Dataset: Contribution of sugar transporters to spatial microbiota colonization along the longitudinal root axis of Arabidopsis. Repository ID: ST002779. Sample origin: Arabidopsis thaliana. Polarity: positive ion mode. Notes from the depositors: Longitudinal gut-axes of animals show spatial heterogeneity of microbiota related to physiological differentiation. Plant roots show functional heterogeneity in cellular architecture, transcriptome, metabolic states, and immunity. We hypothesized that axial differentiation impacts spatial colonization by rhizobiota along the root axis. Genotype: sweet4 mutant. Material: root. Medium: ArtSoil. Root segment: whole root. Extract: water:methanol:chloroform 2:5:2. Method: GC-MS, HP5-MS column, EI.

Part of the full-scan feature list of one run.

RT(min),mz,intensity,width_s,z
12.67,129.0,1.2e4,2,-
12.67,174.0,1.1e4,2,-
12.67,102.0,1.0e4,2,-
12.67,246.1,9.2e3,2,-
12.67,84.0,8.2e3,2,-
12.67,125.0,7.9e3,2,-
12.67,242.1,7.9e3,2,-
12.67,205.1,7.5e3,2,-
12.67,158.0,7.4e3,2,-
12.67,229.1,7.3e3,2,-
12.67,336.1,7.1e3,2,1
12.67,221.1,6.7e3,2,-
12.67,98.0,6.5e3,2,-
12.67,70.0,6.4e3,2,-
12.67,119.0,6.4e3,2,-
12.67,90.1,6.3e3,2,-
12.67,173.1,6.2e3,2,-
12.67,61.0,6.0e3,2,-
12.67,262.1,5.9e3,2,-
12.67,199.0,5.4e3,2,-
12.67,170.1,5.0e3,2,-
12.67,150.0,4.6e3,2,-
12.67,145.0,4.5e3,2,-
12.67,163.1,4.4e3,2,-
12.67,99.0,4.4e3,2,-
12.67,113.0,4.3e3,2,-
12.67,156.0,4.2e3,2,-
12.67,154.0,4.1e3,2,-
12.67,157.0,3.8e3,2,-
12.67,175.0,3.7e3,2,-
12.67,192.0,3.6e3,2,-
12.67,200.0,3.6e3,2,-
12.67,292.1,3.3e3,2,-
12.67,331.1,3.2e3,2,-
12.67,241.1,3.1e3,2,-
12.67,247.1,2.8e3,3,-
12.67,299.0,2.7e3,3,1
12.67,176.0,2.7e3,2,-
12.67,217.1,2.7e4,2,-
12.67,316.1,1.9e4,2,1
12.67,305.1,1.3e4,2,1
12.67,206.1,6.4e3,2,-
12.67,135.0,5.1e3,2,-
12.67,87.0,4.4e3,2,-
12.67,201.0,4.2e3,2,-
12.68,408.2,8.4e3,2,1
12.68,155.0,3.9e3,3,-
12.68,347.1,3.8e3,2,-
12.68,307.1,8.0e3,2,1
12.68,271.0,7.7e3,2,1
12.69,451.1,3.8e3,2,1
12.75,174.1,6.0e3,2,-
12.75,328.1,2.9e3,2,1
12.82,307.1,2.2e4,2,1
12.82,205.1,5.5e3,3,-
12.82,233.1,3.3e3,2,-
12.82,189.1,8.5e3,2,-
12.82,277.1,4.9e3,2,-
12.84,204.1,6.4e3,4,-
12.86,139.0,7.5e3,2,-
12.86,113.0,4.9e3,2,-
12.86,157.1,2.7e4,2,-
12.86,84.0,2.4e4,2,-
12.86,83.1,2.0e4,2,-
12.86,90.1,1.9e4,2,-
12.86,158.0,1.9e4,2,-
12.86,74.1,1.8e4,2,-
12.86,229.1,1.8e4,2,-
12.86,145.0,7.5e3,2,-
12.86,172.1,6.8e3,2,-
12.86,115.0,6.7e3,2,-
12.86,258.1,6.3e3,2,-
12.86,142.0,5.2e3,2,-
12.86,257.1,4.9e3,2,-
12.86,231.1,4.8e3,2,-
12.86,186.0,3.9e3,2,-
12.86,61.0,3.9e3,2,-
12.86,91.0,3.5e3,2,-
12.86,275.1,1.3e4,2,1
12.86,230.1,8.8e3,2,-
12.86,160.0,6.5e3,2,-
12.86,140.0,5.7e3,2,-
12.86,243.1,4.3e3,2,-
12.86,185.0,4.2e3,2,-
12.86,159.0,4.0e3,2,-
12.86,290.1,2.9e3,2,-
12.87,289.1,3.7e3,2,-
12.87,220.1,8.0e3,2,-
12.90,166.0,9.9e3,2,-
12.90,181.1,6.2e3,2,-
12.90,167.0,3.2e3,4,-
12.90,239.1,2.8e3,2,-
12.90,109.1,1.6e4,1,-
12.90,216.0,1.2e4,2,-
12.90,211.0,1.1e4,2,1
12.90,72.1,1.1e4,2,-
12.90,99.1,7.2e3,2,-
12.90,255.1,6.6e3,2,1
12.90,169.1,5.9e3,2,-
12.90,224.1,5.7e3,2,-
